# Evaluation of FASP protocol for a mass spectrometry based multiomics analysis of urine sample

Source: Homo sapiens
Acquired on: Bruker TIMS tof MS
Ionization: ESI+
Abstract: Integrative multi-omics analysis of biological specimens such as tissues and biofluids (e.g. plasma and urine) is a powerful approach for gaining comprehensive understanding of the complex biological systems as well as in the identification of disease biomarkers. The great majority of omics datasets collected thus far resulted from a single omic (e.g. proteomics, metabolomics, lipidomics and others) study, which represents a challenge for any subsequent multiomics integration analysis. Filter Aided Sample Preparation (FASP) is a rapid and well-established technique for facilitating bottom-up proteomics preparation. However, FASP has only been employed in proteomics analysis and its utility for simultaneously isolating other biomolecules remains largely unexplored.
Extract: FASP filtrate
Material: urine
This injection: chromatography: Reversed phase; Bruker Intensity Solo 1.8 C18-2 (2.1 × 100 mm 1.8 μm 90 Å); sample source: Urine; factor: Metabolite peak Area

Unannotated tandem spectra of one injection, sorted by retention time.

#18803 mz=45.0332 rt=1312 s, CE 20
42.0083:999

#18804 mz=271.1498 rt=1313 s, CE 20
45.0324:779 70.9416:152 101.8677:152 139.0289:152 164.0058:999 166.9515:542 168.9234:593 169.8516:152 171.1196:931 178.9736:152 180.9066:745 191.8446:152 193.0020:576 209.0642:152 211.9670:474 212.9458:559

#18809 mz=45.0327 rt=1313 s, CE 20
40.1099:999 41.1165:999

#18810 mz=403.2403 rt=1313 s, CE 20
45.0331:814 61.0428:462 153.1160:76 171.1651:76 206.9383:403 259.8199:336 265.0884:336 383.7166:76 390.4267:76 403.2425:999

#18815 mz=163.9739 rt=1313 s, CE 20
58.1460:999 69.8524:999 84.3088:999 88.3922:999 94.6278:999 147.1806:999

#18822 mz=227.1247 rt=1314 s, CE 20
45.0327:999 96.9413:98 100.9023:98 149.0937:467 149.9695:456 181.0930:98 198.0548:98

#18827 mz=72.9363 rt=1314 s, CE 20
45.7693:96 48.5056:96 55.9341:999 58.8233:117 59.3119:96

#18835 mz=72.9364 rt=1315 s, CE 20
49.2352:51 55.3519:51 55.9339:999 56.4044:97

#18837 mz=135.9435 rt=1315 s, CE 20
48.0491:176 56.9629:842 78.9965:999 114.8998:176

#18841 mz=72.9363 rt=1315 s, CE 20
55.9332:999 56.9431:181 72.9370:371

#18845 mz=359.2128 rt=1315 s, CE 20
40.9765:145 57.0677:999 65.9441:145 95.0827:725 167.9138:612 186.1361:145 188.8785:564 207.8661:532 210.8702:483 227.9475:258 237.8612:483 243.9673:628 269.0545:145 281.9357:145 309.2120:145 316.8927:145 319.7868:500 359.2164:677

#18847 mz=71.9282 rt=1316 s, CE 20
51.8564:225 53.9576:225 55.9335:999 57.9807:225 61.3272:225

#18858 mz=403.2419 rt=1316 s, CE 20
46.9680:86 88.0261:86 112.0503:495 113.8609:86 177.0046:86 209.0915:86 213.2162:86 228.9176:86 261.1447:86 279.1794:86 287.7849:86 306.2783:86 356.4127:86 372.3335:400 403.2430:999

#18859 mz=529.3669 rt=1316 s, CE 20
45.0335:979 136.0726:725 144.1455:176 152.8632:176 177.1117:862 190.8988:176 246.8006:842 304.2791:176 315.1769:685 334.2040:176 343.2810:823 361.2068:607 383.9476:176 404.6661:176 437.8313:999 443.9201:627 447.9492:176 475.2513:176 475.4226:176

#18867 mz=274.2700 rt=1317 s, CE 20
45.0323:753 55.8899:147 55.9327:917 55.9430:999 130.9960:459 139.0732:573 156.9775:884 158.9724:557 160.9743:147 166.1562:147 170.9715:786 174.8823:147 177.0674:147 182.9466:393 183.1504:147 212.9965:606 225.9358:147 232.2685:147

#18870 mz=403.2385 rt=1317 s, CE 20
45.0331:966 50.9415:100 98.8947:100 134.1357:100 144.9316:100 164.0639:100 180.9788:100 186.8401:100 207.8887:100 224.8411:222 267.8775:466 267.8917:122 279.9381:366 322.9311:111 328.0350:100 364.4333:100 403.2442:999

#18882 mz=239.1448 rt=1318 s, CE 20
43.0533:191 45.0330:999 56.9419:108 68.5526:105 71.9286:81 73.0273:105 89.0577:239 115.9533:217 116.9607:92 129.9707:110 135.9422:134 146.9746:123 153.9538:57

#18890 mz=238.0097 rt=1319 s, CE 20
45.0328:999 51.9390:207 55.0176:267 55.9333:764 61.0393:258 65.0373:276 72.9358:134 73.9244:41 89.0596:428 90.9460:134 100.3158:41 102.9475:87 104.2675:41 113.9380:262 130.9995:235 131.9492:138 136.9535:244 139.0273:281 158.9887:184 222.4763:41

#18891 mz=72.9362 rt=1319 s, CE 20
53.7661:74 55.9329:999 56.6244:74 57.5220:74 72.9353:737

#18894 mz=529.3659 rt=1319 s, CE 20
45.0318:999 45.0388:500 133.0811:94 212.8311:349 250.9395:85 289.9754:85 291.2263:151 308.8120:207 317.7881:443 335.2516:302 343.1211:85 351.7753:85 359.2013:264 359.3623:85 361.6631:85 372.8708:113 399.6985:85 411.3136:622 439.5002:85 441.3140:245 452.8793:85 485.3297:151

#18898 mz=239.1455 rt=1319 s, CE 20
41.0391:110 45.0335:999 45.6090:41 55.9320:151 56.0134:106 69.4536:102 73.0260:98 90.9444:98 96.9397:104 118.0443:88 129.9690:53 130.9222:55 146.9707:57 164.9813:51 199.0091:73

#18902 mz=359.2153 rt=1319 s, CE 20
43.0545:774 61.0394:870 148.9846:516 162.9489:677 163.0348:145 211.9964:580 228.9362:500 234.8771:564 249.7657:145 258.3229:145 296.0280:467 313.3660:145 341.2984:999 359.2125:902

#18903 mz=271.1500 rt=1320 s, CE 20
53.0382:836 100.0739:999 106.9845:184 136.1235:184 156.0354:184 166.9515:918 172.1082:184 186.9581:714 234.2056:184 241.8710:856 254.2394:734

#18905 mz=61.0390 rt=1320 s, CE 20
43.9825:999

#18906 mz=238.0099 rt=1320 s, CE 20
45.0328:999 55.9325:134 60.9853:156 73.9364:175 89.0567:256 90.9463:149 123.0418:141 136.0560:134 144.9562:78 146.9695:111 147.9844:108 164.9750:130 186.8854:178

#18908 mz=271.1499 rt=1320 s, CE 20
43.0548:999 56.9643:318 69.9259:136 121.8347:136 132.9661:605 133.1003:620 133.9084:787 150.9323:666 174.0060:590 177.9115:666 180.1467:136 185.9586:530 204.9503:379 209.9059:136 225.2276:136 231.1871:136 241.9463:136 249.0359:136 259.0763:136

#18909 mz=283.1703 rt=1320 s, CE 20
43.0175:190 43.0548:323 45.0328:999 46.0643:175 55.0165:84 69.0705:76 72.0434:201 73.0268:209 111.0773:182 178.0220:148 277.0935:125

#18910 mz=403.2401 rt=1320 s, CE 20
52.9384:99 55.9332:461 73.0836:99 89.0494:99 132.9680:318 180.9340:615 188.8646:626 211.0244:121 256.8095:99 290.0610:99 300.8672:99 369.1109:99 396.8066:99 403.2380:999

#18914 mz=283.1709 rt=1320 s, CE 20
45.0332:999 46.0652:270 55.0541:133 58.0729:160 106.0614:185 133.0840:70 137.1299:112 163.9789:124 177.9899:45 183.1145:61

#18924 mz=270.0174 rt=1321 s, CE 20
43.0287:851 44.0117:486 45.0332:716 47.0014:122 55.9337:999 56.9418:122 59.0468:810 60.9833:648 74.8884:122 121.0640:702 134.8922:661 140.9181:122 166.9050:580 173.9811:472 177.9297:554 185.8918:122 196.8710:122 199.0648:122 210.9642:567
